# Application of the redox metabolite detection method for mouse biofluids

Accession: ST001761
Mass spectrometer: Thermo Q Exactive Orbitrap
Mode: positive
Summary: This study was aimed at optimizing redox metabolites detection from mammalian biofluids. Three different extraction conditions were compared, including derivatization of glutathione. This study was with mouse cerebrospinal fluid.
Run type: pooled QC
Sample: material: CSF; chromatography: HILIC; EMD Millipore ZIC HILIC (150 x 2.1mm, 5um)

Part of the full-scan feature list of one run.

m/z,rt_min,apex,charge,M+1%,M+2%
109.101,1.80,2.3e4,-,-,-
702.212,1.82,1.0e5,1,53,48
554.175,1.82,9.2e4,1,57,-
776.231,1.82,6.7e4,-,-,-
582.207,1.82,6.3e4,-,-,-
777.231,1.82,5.8e4,1,79,-
850.249,1.82,5.3e4,-,-,-
930.424,1.82,5.2e4,-,-,-
445.120,1.82,4.5e4,-,-,-
866.812,1.82,3.4e4,-,-,-
682.596,1.82,3.1e4,-,-,-
489.304,1.82,3.0e4,-,-,-
262.166,1.82,2.6e4,-,-,-
391.073,1.85,1.1e5,-,-,-
431.384,1.85,9.9e4,-,-,-
223.063,1.85,8.3e4,-,-,-
508.967,1.85,7.7e4,-,-,-
297.082,1.85,6.0e4,-,-,-
811.755,1.85,3.4e4,-,-,-
463.130,1.85,3.3e4,-,-,-
247.226,1.85,2.9e4,-,-,-
124.039,1.85,2.8e4,-,-,-
296.243,1.85,2.8e4,-,-,-
780.705,1.85,2.7e4,-,-,-
241.154,1.85,2.7e4,-,-,-
538.163,1.87,1.1e5,1,36,-
419.104,1.87,5.2e4,-,-,-
389.111,1.87,4.9e4,-,-,-
308.279,1.87,4.0e4,-,-,-
413.341,1.87,3.5e4,-,-,-
574.938,1.87,3.0e4,-,-,-
125.096,1.87,3.0e4,-,-,-
118.086,1.87,2.9e4,-,-,-
305.171,1.87,2.6e4,-,-,-
425.010,1.90,4.3e4,-,-,-
140.118,1.90,3.0e4,-,-,-
139.087,1.90,2.4e4,-,-,-
758.220,1.92,9.1e4,1,68,58
505.411,1.92,7.6e4,-,-,-
878.960,1.92,6.5e4,-,-,-
432.977,1.92,6.5e4,-,-,-
892.977,1.92,5.8e4,-,-,-
456.052,1.92,5.2e4,-,-,-
465.344,1.92,4.9e4,-,-,-
462.966,1.92,3.6e4,-,-,-
337.143,1.92,2.5e4,-,-,-
287.148,1.95,1.1e5,-,-,-
365.062,1.95,3.9e4,-,-,-
299.161,1.95,3.8e4,-,-,-
449.176,1.95,3.6e4,-,-,-
406.999,1.95,2.9e4,-,-,-
131.118,1.95,2.8e4,-,-,-
288.180,1.97,6.5e4,-,-,-
260.149,1.97,6.1e4,-,-,-
494.952,1.97,5.1e4,-,-,-
97.991,1.97,3.3e4,-,-,-
432.387,1.97,3.2e4,-,-,-
687.200,1.97,3.1e4,-,-,-
264.253,1.97,3.0e4,-,-,-
278.269,1.97,3.0e4,-,-,-
243.122,2.00,5.7e4,-,-,-
421.145,2.00,5.5e4,-,-,-
549.977,2.00,4.7e4,-,-,-
314.147,2.00,3.5e4,-,-,-
279.180,2.00,3.2e4,-,-,-
294.263,2.00,3.1e4,-,-,-
249.205,2.02,5.4e4,-,-,-
173.119,2.02,3.4e4,-,-,-
832.239,2.05,4.5e4,1,78,-
305.268,2.05,4.2e4,-,-,-
74.089,2.05,3.4e4,-,-,-
189.148,2.05,3.2e4,-,-,-
197.154,2.05,2.6e4,-,-,-
115.112,2.07,1.1e5,-,-,-
208.190,2.07,9.3e4,-,-,-
74.079,2.07,8.7e4,-,-,-
309.227,2.07,8.1e4,-,-,-
239.127,2.07,5.9e4,-,-,-
173.153,2.07,5.7e4,-,-,-
280.175,2.07,5.5e4,-,-,-
259.237,2.07,4.4e4,-,-,-
177.055,2.07,4.3e4,-,-,-
74.101,2.07,3.8e4,-,-,-
123.117,2.07,3.7e4,-,-,-
234.918,2.10,9.4e4,-,-,-
198.039,2.10,6.4e4,-,-,-
211.169,2.10,5.2e4,-,-,-
168.123,2.10,4.5e4,-,-,-
250.891,2.10,4.4e4,-,-,-
159.157,2.10,4.3e4,-,-,-
168.138,2.10,4.2e4,-,-,-
115.075,2.10,4.1e4,-,-,-
616.477,2.10,4.1e4,-,-,-
263.148,2.10,3.8e4,-,-,-
221.138,2.10,3.7e4,-,-,-
289.273,2.10,3.6e4,-,-,-
143.107,2.10,3.5e4,-,-,-
165.113,2.10,3.5e4,-,-,-
125.096,2.10,3.4e4,-,-,-
135.080,2.10,3.1e4,-,-,-
200.164,2.12,6.0e4,-,-,-
839.785,2.12,4.6e4,-,-,-
214.091,2.12,4.5e4,-,-,-
400.254,2.12,4.0e4,-,-,-
217.107,2.15,9.9e4,-,-,-
238.076,2.15,9.5e4,-,-,-
252.078,2.15,9.4e4,-,-,-
293.134,2.15,8.6e4,-,-,-
168.946,2.15,5.4e4,-,-,-
238.058,2.15,5.4e4,-,-,-
274.909,2.15,5.1e4,-,-,-
239.996,2.15,4.9e4,-,-,-
164.107,2.15,4.4e4,-,-,-
262.165,2.15,4.0e4,-,-,-
339.179,2.15,3.6e4,-,-,-
240.194,2.17,6.7e4,-,-,-
113.964,2.17,4.0e4,-,-,-
229.143,2.17,3.8e4,-,-,-
165.046,2.20,1.0e5,-,-,-
152.026,2.20,8.9e4,-,-,-
209.153,2.20,8.5e4,-,-,-
128.062,2.20,8.3e4,-,-,-
348.064,2.20,5.2e4,-,-,-
890.814,2.20,5.0e4,-,-,-
432.237,2.20,3.5e4,-,-,-
116.062,2.22,1.0e5,-,-,-
151.031,2.22,9.5e4,-,-,-
216.195,2.22,8.0e4,-,-,-
129.070,2.22,7.8e4,-,-,-
240.197,2.22,7.6e4,-,-,-
520.332,2.22,6.6e4,-,-,-
191.043,2.22,6.1e4,-,-,-
422.336,2.22,4.1e4,-,-,-
165.028,2.22,3.8e4,-,-,-
476.305,2.25,1.1e5,-,-,-
229.199,2.25,9.3e4,-,-,-
183.101,2.25,6.5e4,-,-,-
380.241,2.25,6.3e4,-,-,-
308.170,2.25,5.7e4,-,-,-
118.068,2.25,5.1e4,-,-,-
278.268,2.25,4.6e4,-,-,-
880.826,2.25,4.1e4,-,-,-
91.054,2.25,3.4e4,-,-,-
165.010,2.27,8.9e4,-,-,-
225.081,2.27,8.1e4,-,-,-
556.440,2.27,5.4e4,-,-,-
533.387,2.27,4.7e4,-,-,-
339.311,2.27,4.7e4,-,-,-
75.103,2.27,3.8e4,-,-,-
510.310,2.27,3.6e4,-,-,-
139.075,2.27,3.3e4,-,-,-
246.065,2.30,9.1e4,-,-,-
256.081,2.30,7.0e4,-,-,-
358.201,2.30,5.1e4,-,-,-
169.122,2.30,3.7e4,-,-,-
172.181,2.30,3.2e4,-,-,-
520.436,2.32,5.5e4,-,-,-
907.848,2.32,5.3e4,-,-,-
309.099,2.32,3.8e4,-,-,-
354.123,2.32,3.6e4,-,-,-
179.091,2.32,3.4e4,-,-,-
308.952,2.35,1.1e5,-,-,-
327.200,2.35,7.5e4,-,-,-
208.070,2.35,7.0e4,-,-,-
476.321,2.35,6.0e4,-,-,-
275.232,2.35,5.9e4,-,-,-
198.040,2.35,5.3e4,-,-,-
364.136,2.35,5.2e4,-,-,-
253.179,2.35,4.8e4,-,-,-
482.272,2.35,4.4e4,-,-,-
270.315,2.35,4.3e4,-,-,-
251.175,2.35,4.2e4,-,-,-
169.133,2.35,4.2e4,-,-,-
601.522,2.35,4.0e4,-,-,-
308.279,2.35,3.6e4,-,-,-
496.421,2.35,3.4e4,-,-,-
125.096,2.35,3.1e4,-,-,-
172.133,2.37,1.1e5,-,-,-
230.175,2.37,9.2e4,-,-,-
162.076,2.37,8.2e4,-,-,-
130.086,2.37,6.4e4,-,-,-
158.118,2.37,6.1e4,-,-,-
180.159,2.37,4.2e4,-,-,-
280.175,2.37,4.0e4,-,-,-
186.149,2.37,4.0e4,-,-,-
614.482,2.37,3.7e4,-,-,-
740.674,2.37,3.3e4,-,-,-
242.284,2.37,2.9e4,-,-,-
366.075,2.40,1.0e5,-,-,-
243.097,2.40,4.1e4,-,-,-
199.108,2.42,7.0e4,-,-,-
362.253,2.42,4.8e4,-,-,-
315.264,2.42,4.4e4,-,-,-
216.159,2.45,7.9e4,-,-,-
274.092,2.45,5.6e4,-,-,-
309.253,2.45,5.1e4,-,-,-
151.087,2.45,5.1e4,-,-,-
305.050,2.45,4.9e4,-,-,-
245.954,2.45,4.6e4,-,-,-
489.359,2.45,3.4e4,-,-,-
275.164,2.45,2.5e4,-,-,-
203.055,2.47,1.1e5,-,-,-
299.004,2.47,7.4e4,-,-,-
226.099,2.47,7.0e4,-,-,-
137.071,2.47,5.4e4,-,-,-
140.107,2.47,4.6e4,-,-,-
234.097,2.47,3.5e4,-,-,-
143.107,2.47,3.3e4,-,-,-
97.991,2.47,3.0e4,-,-,-
529.001,2.50,8.2e4,-,-,-
339.264,2.50,7.5e4,-,-,-
225.049,2.50,7.0e4,-,-,-
209.073,2.50,6.6e4,-,-,-
242.084,2.50,5.3e4,-,-,-
170.165,2.50,3.5e4,-,-,-
177.091,2.50,3.4e4,-,-,-
207.038,2.52,5.0e4,-,-,-
612.181,2.52,4.4e4,-,-,-
297.117,2.52,3.8e4,-,-,-
181.122,2.52,3.1e4,-,-,-
74.080,2.55,7.0e4,-,-,-
295.238,2.55,4.3e4,-,-,-
177.112,2.57,8.3e4,-,-,-
244.091,2.57,8.2e4,-,-,-
221.122,2.57,6.6e4,-,-,-
383.995,2.57,6.3e4,-,-,-
226.071,2.57,5.6e4,-,-,-
179.043,2.57,4.6e4,-,-,-
183.149,2.57,4.4e4,-,-,-
556.441,2.57,4.0e4,-,-,-
287.221,2.57,3.6e4,-,-,-
174.112,2.57,3.5e4,-,-,-
138.994,2.57,3.5e4,-,-,-
224.055,2.57,3.5e4,-,-,-
144.927,2.57,3.3e4,-,-,-
139.018,2.57,3.0e4,-,-,-
251.046,2.57,2.9e4,-,-,-
173.154,2.57,2.9e4,-,-,-
222.109,2.60,6.0e4,-,-,-
143.040,2.60,3.4e4,-,-,-
221.099,2.62,7.2e4,-,-,-
139.087,2.62,6.4e4,-,-,-
177.055,2.62,4.1e4,-,-,-
865.801,2.62,3.3e4,-,-,-
766.689,2.62,3.2e4,-,-,-
236.059,2.62,2.8e4,-,-,-
200.201,2.62,2.7e4,-,-,-
109.040,2.65,7.7e4,-,-,-
408.272,2.65,6.6e4,-,-,-
673.928,2.65,5.2e4,-,-,-
221.074,2.65,4.0e4,-,-,-
159.100,2.65,3.4e4,-,-,-
322.113,2.67,7.6e4,-,-,-
198.052,2.67,6.8e4,-,-,-
227.175,2.67,5.4e4,-,-,-
124.076,2.67,3.9e4,-,-,-
262.092,2.67,3.6e4,-,-,-
247.226,2.67,3.3e4,-,-,-
87.044,2.67,3.1e4,-,-,-
291.253,2.67,3.1e4,-,-,-
846.751,2.67,2.8e4,-,-,-
260.076,2.70,1.1e5,-,-,-
254.115,2.70,8.3e4,-,-,-
838.782,2.70,4.9e4,-,-,-
837.770,2.70,4.0e4,-,-,-
214.071,2.70,3.6e4,-,-,-
374.924,2.70,3.5e4,-,-,-
214.253,2.70,3.4e4,-,-,-
189.039,2.70,3.3e4,-,-,-
292.102,2.72,6.8e4,-,-,-
246.097,2.72,5.8e4,-,-,-
139.112,2.72,3.5e4,-,-,-
821.740,2.72,3.2e4,-,-,-
126.103,2.72,3.0e4,-,-,-
797.740,2.72,2.9e4,-,-,-
574.494,2.72,2.4e4,-,-,-
251.013,2.75,8.8e4,-,-,-
224.077,2.75,5.4e4,-,-,-
169.133,2.75,4.9e4,-,-,-
172.097,2.75,4.8e4,-,-,-
270.956,2.75,3.7e4,-,-,-
355.116,2.75,3.7e4,-,-,-
138.091,2.78,6.1e4,-,-,-
760.901,2.78,5.7e4,-,-,-
228.086,2.78,5.3e4,-,-,-
444.308,2.78,3.9e4,-,-,-
184.024,2.78,3.6e4,-,-,-
258.060,2.78,3.5e4,-,-,-
268.104,2.78,3.5e4,-,-,-
482.272,2.78,3.2e4,-,-,-
143.118,2.78,2.9e4,-,-,-
135.080,2.78,2.8e4,-,-,-
248.076,2.78,2.3e4,-,-,-
252.107,2.80,9.3e4,-,-,-
281.105,2.80,6.5e4,-,-,-
256.073,2.80,6.3e4,-,-,-
309.217,2.80,6.3e4,-,-,-
207.050,2.80,5.4e4,-,-,-
386.977,2.80,4.5e4,-,-,-
169.122,2.80,3.4e4,-,-,-
326.146,2.80,2.6e4,-,-,-
530.905,2.83,6.2e4,-,-,-
808.737,2.83,5.9e4,1,57,-
197.128,2.83,4.1e4,-,-,-
907.847,2.83,3.7e4,-,-,-
140.118,2.83,3.1e4,-,-,-
123.080,2.83,2.9e4,-,-,-
284.934,2.85,9.1e4,-,-,-
116.016,2.85,8.2e4,-,-,-
740.674,2.85,3.3e4,-,-,-
289.273,2.85,3.0e4,-,-,-
242.284,2.85,2.8e4,-,-,-
133.086,2.88,5.2e4,-,-,-
875.787,2.88,4.3e4,-,-,-
228.048,2.88,4.1e4,-,-,-
452.958,2.88,3.7e4,-,-,-
266.087,2.88,3.4e4,-,-,-
215.103,2.88,3.2e4,-,-,-
146.045,2.90,3.8e4,-,-,-
183.113,2.90,3.3e4,-,-,-
190.144,2.90,2.8e4,-,-,-
759.220,2.93,3.5e4,-,-,-
510.311,2.93,2.9e4,-,-,-
206.139,2.95,6.6e4,-,-,-
657.585,2.95,3.2e4,-,-,-
109.101,2.95,3.0e4,-,-,-
229.082,2.95,3.0e4,-,-,-
810.752,2.98,4.2e4,-,-,-
686.200,2.98,3.6e4,-,-,-
208.191,2.98,3.4e4,-,-,-
621.439,2.98,3.4e4,-,-,-
115.123,2.98,3.1e4,-,-,-
269.963,3.00,5.3e4,-,-,-
236.113,3.00,4.2e4,-,-,-
306.300,3.00,3.9e4,-,-,-
311.115,3.00,3.8e4,-,-,-
150.112,3.00,3.4e4,-,-,-
275.258,3.00,3.1e4,-,-,-
115.075,3.00,2.8e4,-,-,-
236.014,3.00,2.6e4,-,-,-
149.013,3.03,1.0e5,-,-,-
358.980,3.03,8.2e4,-,-,-
417.040,3.03,7.3e4,-,-,-
111.055,3.03,3.7e4,-,-,-
235.154,3.03,3.6e4,-,-,-
287.221,3.03,3.4e4,-,-,-
890.813,3.03,3.2e4,-,-,-
279.180,3.03,3.1e4,-,-,-
159.029,3.05,6.9e4,-,-,-
151.012,3.05,5.9e4,-,-,-
853.801,3.05,3.0e4,-,-,-
422.337,3.05,2.9e4,-,-,-
137.071,3.08,8.6e4,-,-,-
235.913,3.08,6.0e4,-,-,-
929.834,3.08,4.2e4,-,-,-
121.966,3.08,3.9e4,-,-,-
118.086,3.08,3.7e4,-,-,-
168.138,3.08,3.4e4,-,-,-
295.201,3.08,3.0e4,-,-,-
233.915,3.10,7.8e4,-,-,-
417.021,3.10,7.3e4,-,-,-
103.955,3.10,6.0e4,-,-,-
471.105,3.10,5.8e4,-,-,-
143.045,3.10,5.8e4,-,-,-
360.977,3.10,5.3e4,-,-,-
156.065,3.10,5.1e4,-,-,-
309.227,3.10,4.3e4,-,-,-
79.021,3.10,3.6e4,-,-,-
473.102,3.10,3.4e4,-,-,-
105.954,3.10,3.3e4,-,-,-
143.107,3.10,2.9e4,-,-,-
356.221,3.10,2.6e4,-,-,-
343.113,3.13,1.1e5,-,-,-
415.042,3.13,1.0e5,-,-,-
488.300,3.13,6.7e4,-,-,-
580.322,3.13,5.2e4,-,-,-
449.293,3.13,4.6e4,-,-,-
759.220,3.13,4.1e4,-,-,-
825.771,3.13,3.6e4,-,-,-
226.097,3.13,3.5e4,-,-,-
863.786,3.13,3.2e4,-,-,-
411.953,3.15,4.5e4,-,-,-
141.091,3.15,3.9e4,-,-,-
176.055,3.15,3.6e4,-,-,-
200.201,3.15,3.0e4,-,-,-
432.238,3.15,2.9e4,-,-,-
185.117,3.15,2.8e4,-,-,-
296.097,3.15,2.5e4,-,-,-
159.100,3.18,3.4e4,-,-,-
97.991,3.18,3.1e4,-,-,-
90.055,3.20,9.7e4,-,-,-
170.117,3.20,9.6e4,-,-,-
136.039,3.20,6.5e4,-,-,-
200.055,3.20,5.4e4,-,-,-
201.087,3.20,5.1e4,-,-,-
188.129,3.20,5.1e4,-,-,-
265.191,3.20,5.1e4,-,-,-
220.081,3.20,4.0e4,-,-,-
686.200,3.20,2.9e4,-,-,-
235.119,3.20,2.8e4,-,-,-
